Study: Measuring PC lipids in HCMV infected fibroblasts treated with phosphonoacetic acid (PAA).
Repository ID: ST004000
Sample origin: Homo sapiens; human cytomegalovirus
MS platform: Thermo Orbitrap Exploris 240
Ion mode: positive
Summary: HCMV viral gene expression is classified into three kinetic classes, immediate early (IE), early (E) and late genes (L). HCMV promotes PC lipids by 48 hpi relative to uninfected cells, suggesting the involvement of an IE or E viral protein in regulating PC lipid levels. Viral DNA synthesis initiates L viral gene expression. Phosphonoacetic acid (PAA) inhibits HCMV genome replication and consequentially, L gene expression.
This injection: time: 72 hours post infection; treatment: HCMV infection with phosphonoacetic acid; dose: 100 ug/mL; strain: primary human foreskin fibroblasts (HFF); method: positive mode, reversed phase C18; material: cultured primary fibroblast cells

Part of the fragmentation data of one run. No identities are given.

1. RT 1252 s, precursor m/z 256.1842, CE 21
125.1074 1
194.0093 4
256.1841 100

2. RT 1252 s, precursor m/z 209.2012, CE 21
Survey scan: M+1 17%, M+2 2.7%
149.0233 4
167.0337 1
209.2010 100

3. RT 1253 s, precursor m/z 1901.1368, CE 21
158.9994 84
189.3370 81
254.0984 96
259.9011 81
320.7972 81
398.0070 82
1440.2992 100
1585.8690 87
1670.9636 85
1843.6920 98

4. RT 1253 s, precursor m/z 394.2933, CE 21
100.9551 34
141.0010 31
149.0235 46
150.0271 100
151.0278 44
199.8275 31
209.1174 69
249.9527 35
262.2222 31
328.0576 32

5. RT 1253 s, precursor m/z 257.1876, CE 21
126.1113 1
130.9819 2
150.8067 1
194.0094 1
195.0130 3
202.8190 1
257.1876 100

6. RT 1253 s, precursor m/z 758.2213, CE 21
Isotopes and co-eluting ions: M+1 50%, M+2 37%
149.0449 8
221.0849 8
281.0513 13
299.0618 30
355.0703 14
359.0284 20
415.0359 16
429.0885 17
503.1065 10
758.2212 100

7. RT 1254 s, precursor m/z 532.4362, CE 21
63.9060 27
137.9523 23
142.1227 100
166.1959 23
186.9586 25
269.2422 24

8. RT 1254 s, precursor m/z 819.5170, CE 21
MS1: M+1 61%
105.0296 45
146.9756 50
156.1750 100
159.0337 41
197.0105 39
256.1084 44
262.0283 44
269.9293 44
429.2360 50
574.0737 46

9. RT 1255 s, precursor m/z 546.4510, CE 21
85.1129 57
146.1581 52
156.1384 100
240.9093 58
396.8049 55
440.3645 66
532.0938 62

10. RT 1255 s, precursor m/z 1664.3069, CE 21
183.0684 68
257.6653 72
297.8431 73
310.1818 70
670.2781 100
675.2935 85
677.4059 70
1367.1589 77

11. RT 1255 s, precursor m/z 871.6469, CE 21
97.0233 10
170.1816 8
189.0539 8
209.2012 100
633.9313 10
660.9065 9
793.8011 8

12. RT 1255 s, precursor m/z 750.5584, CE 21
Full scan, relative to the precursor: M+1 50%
88.1120 100
750.5580 54

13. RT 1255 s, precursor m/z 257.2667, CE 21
195.0125 3
196.0054 2
257.2668 100

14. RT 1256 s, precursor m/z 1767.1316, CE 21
158.3778 100
169.9692 98
173.6700 98
182.2960 89
241.6835 87
253.9751 84
357.1293 86
400.8995 97
849.3844 88
1670.6859 95

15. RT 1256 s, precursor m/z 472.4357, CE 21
54.0208 30
59.8868 27
102.1278 100
340.0596 33

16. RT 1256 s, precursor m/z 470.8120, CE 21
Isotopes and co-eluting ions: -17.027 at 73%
52.9914 78
53.0784 76
78.9800 75
231.1585 71
360.7432 69
363.7894 100
413.2668 93
426.7960 80
436.1154 83
464.3206 73

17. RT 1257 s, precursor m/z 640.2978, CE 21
102.1276 100
189.8616 13
193.1779 14
241.2328 13
294.8662 14
307.8871 14
498.1989 13
503.1588 14
538.5357 15
557.1097 13

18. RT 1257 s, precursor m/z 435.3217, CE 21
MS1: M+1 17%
88.0740 24
91.0560 22
95.9291 24
107.8514 26
226.2317 26
351.3592 25
435.3246 100

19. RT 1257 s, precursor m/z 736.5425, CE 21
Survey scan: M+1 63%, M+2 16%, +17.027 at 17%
452.0283 3
551.3282 4
607.3897 9
663.4510 10
736.5419 100

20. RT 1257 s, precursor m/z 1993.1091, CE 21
174.1943 79
175.2517 75
189.8942 83
297.6320 93
311.0689 90
419.3891 90
518.6401 88
752.2678 100
1004.2596 84

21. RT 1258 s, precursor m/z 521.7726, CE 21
56.8928 20
96.0302 19
106.1147 24
121.9006 23
180.1404 21
212.0157 19
330.8452 100
380.0653 22
521.7682 41

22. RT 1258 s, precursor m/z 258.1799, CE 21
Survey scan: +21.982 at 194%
109.9886 4
133.8898 3
148.9564 3
196.0040 10
224.1872 3
258.1787 100

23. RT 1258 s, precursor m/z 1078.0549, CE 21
144.0074 68
155.0103 73
321.3933 80
449.4698 88
544.3616 100
668.1248 93

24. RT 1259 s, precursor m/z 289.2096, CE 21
54.2787 11
56.0357 9
59.4449 11
60.2862 9
62.2205 10
88.1120 100
111.2409 10
119.4103 15
165.4011 9
206.6856 11

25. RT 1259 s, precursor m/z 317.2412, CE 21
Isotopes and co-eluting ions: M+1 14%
89.1123 7
102.1277 100
126.0832 7
176.2278 9
201.1012 8

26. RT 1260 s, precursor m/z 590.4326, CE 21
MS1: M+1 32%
102.1275 100
234.0204 23
330.8457 24
403.3743 19
406.3356 18
491.5814 16
519.5977 17
590.4330 27

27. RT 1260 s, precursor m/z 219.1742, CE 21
49.4518 2
74.5806 2
82.4548 2
83.5305 2
105.4222 3
123.2876 2
131.8011 2
134.8921 2
172.5222 2
219.1742 100

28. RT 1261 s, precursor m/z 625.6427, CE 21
66.9712 13
88.1121 100
358.7561 13
513.2554 28
569.3159 16
607.8370 15
625.6412 37

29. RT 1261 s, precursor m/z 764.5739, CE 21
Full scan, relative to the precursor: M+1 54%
102.1277 100
764.5739 35

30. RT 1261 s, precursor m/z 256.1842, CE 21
125.1073 1
194.0093 4
256.1840 100

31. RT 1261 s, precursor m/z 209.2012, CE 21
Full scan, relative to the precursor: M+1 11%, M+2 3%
127.1230 1
149.0233 4
167.0341 1
209.2010 100

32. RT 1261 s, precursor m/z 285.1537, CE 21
81.9074 8
102.1284 9
116.9661 52
148.0120 8
159.0129 76
201.0597 63
241.0915 29
243.1072 82
285.1538 100

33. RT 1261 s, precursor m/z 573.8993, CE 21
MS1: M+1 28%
62.0491 91
102.1279 96
206.1855 99
246.7556 82
257.0283 85
315.7768 100
392.9972 96
486.6980 86

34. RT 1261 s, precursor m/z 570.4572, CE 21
73.9095 21
89.0598 49
133.0859 30
239.8056 19
255.2023 19
362.7964 22
371.2286 41
385.1651 20
494.4989 21
570.4562 100

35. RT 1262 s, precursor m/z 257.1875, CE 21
73.0128 1
88.0756 1
91.0016 1
177.0390 1
195.0130 1
196.0050 1
206.2139 1
234.9109 1
257.1875 100

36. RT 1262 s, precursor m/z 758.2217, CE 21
149.0448 11
281.0507 17
299.0619 32
341.0178 9
355.0706 13
359.0284 13
415.0367 13
429.0879 11
503.1089 14
758.2213 100

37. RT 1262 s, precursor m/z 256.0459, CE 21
125.1072 8
194.0092 62
256.0460 100

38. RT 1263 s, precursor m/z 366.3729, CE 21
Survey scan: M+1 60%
110.0123 1
120.0671 1
184.2205 1
284.2947 8
366.3729 100

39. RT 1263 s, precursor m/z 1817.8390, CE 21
165.0506 79
172.5710 79
186.2149 73
223.9988 79
484.7312 78
575.5295 79
702.1776 76
755.5555 81
1573.4521 100

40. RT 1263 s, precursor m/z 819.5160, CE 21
94.0222 76
156.1751 100
309.1442 65
341.6668 65
446.7751 78
546.2614 77

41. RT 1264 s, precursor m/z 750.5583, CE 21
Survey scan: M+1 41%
88.1120 100
750.5580 60

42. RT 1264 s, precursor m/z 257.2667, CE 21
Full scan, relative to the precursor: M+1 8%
125.1070 1
130.9815 1
133.9401 1
185.9929 1
188.7861 1
195.0127 4
196.0047 2
218.8069 1
257.2669 100

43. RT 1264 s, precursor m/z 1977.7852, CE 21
212.0047 78
733.0269 80
1036.4647 89
1361.5020 86
1622.1525 100
1803.9363 85

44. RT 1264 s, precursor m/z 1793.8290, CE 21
192.8679 95
273.6393 85
281.4335 85
353.0082 85
369.7426 89
550.4612 93
673.0815 94
1127.5426 100
1277.2856 91
1418.4617 100

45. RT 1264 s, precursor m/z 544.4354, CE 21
58.9854 78
210.9301 88
227.0830 100
257.2357 81
294.8933 72
500.7851 97

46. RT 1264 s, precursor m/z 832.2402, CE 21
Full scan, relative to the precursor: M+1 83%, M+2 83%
156.0889 6
221.0845 11
255.9377 5
281.0516 8
299.0623 21
355.0702 45
429.0900 8
606.2225 5
832.2390 100

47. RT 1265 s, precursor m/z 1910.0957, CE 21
155.8903 83
316.8503 83
356.0394 93
422.3732 92
545.9446 100
669.3231 92
843.0323 99
1012.6283 85
1222.4205 86
1684.7354 91

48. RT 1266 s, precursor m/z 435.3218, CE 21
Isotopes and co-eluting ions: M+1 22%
68.9595 28
82.0072 27
84.8698 27
91.9937 24
311.7852 29
425.9460 26
435.3257 100

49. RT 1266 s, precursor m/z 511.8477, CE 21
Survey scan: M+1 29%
72.4179 60
73.4655 57
73.8920 63
103.3810 56
117.2153 50
122.2874 60
242.4401 62
248.8620 57
401.5010 58
406.7921 100

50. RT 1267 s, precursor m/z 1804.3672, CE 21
153.1230 85
188.4020 81
276.6367 80
588.2340 80
645.3179 100
775.0854 75
1179.8533 96
1180.7493 89
1629.3481 95
1776.2919 88

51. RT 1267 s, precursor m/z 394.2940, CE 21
53.0476 39
64.9775 44
150.0269 75
151.0280 40
202.0897 87
209.1168 100
320.6686 45
394.2994 58

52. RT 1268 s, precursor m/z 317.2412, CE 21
50.0733 7
58.9903 6
65.0813 6
102.1277 100
161.1887 6
201.8393 7
214.8026 6
221.9997 7

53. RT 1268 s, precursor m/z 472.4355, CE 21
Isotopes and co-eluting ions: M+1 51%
65.9782 38
82.0880 38
102.1276 100
210.0394 36
235.8374 41
241.9790 36
290.2023 41

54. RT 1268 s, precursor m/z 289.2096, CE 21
53.8443 8
57.1652 11
59.1443 7
88.1121 100
104.1469 9
120.3332 8
122.9415 8
188.4473 8
217.8303 8

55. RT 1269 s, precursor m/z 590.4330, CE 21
65.9177 11
102.1278 100
126.8344 10
202.0898 21
330.8440 18
373.8755 10
590.4279 15

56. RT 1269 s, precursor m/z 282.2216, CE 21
76.8986 4
88.0845 5
204.8410 5
208.8530 4
215.1766 5
228.0308 4
232.1689 4
280.3025 4
282.2217 100

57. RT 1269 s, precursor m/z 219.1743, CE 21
59.0911 2
118.1543 2
151.9164 3
158.1799 2
219.1743 100

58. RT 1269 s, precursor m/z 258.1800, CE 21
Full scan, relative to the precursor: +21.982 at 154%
51.9377 4
69.0296 3
113.0677 3
196.0053 10
258.1788 100

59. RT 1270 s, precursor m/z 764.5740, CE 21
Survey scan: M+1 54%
102.1277 100
764.5740 33

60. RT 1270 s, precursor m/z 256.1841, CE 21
125.1073 1
157.0793 1
194.0092 4
256.1840 100
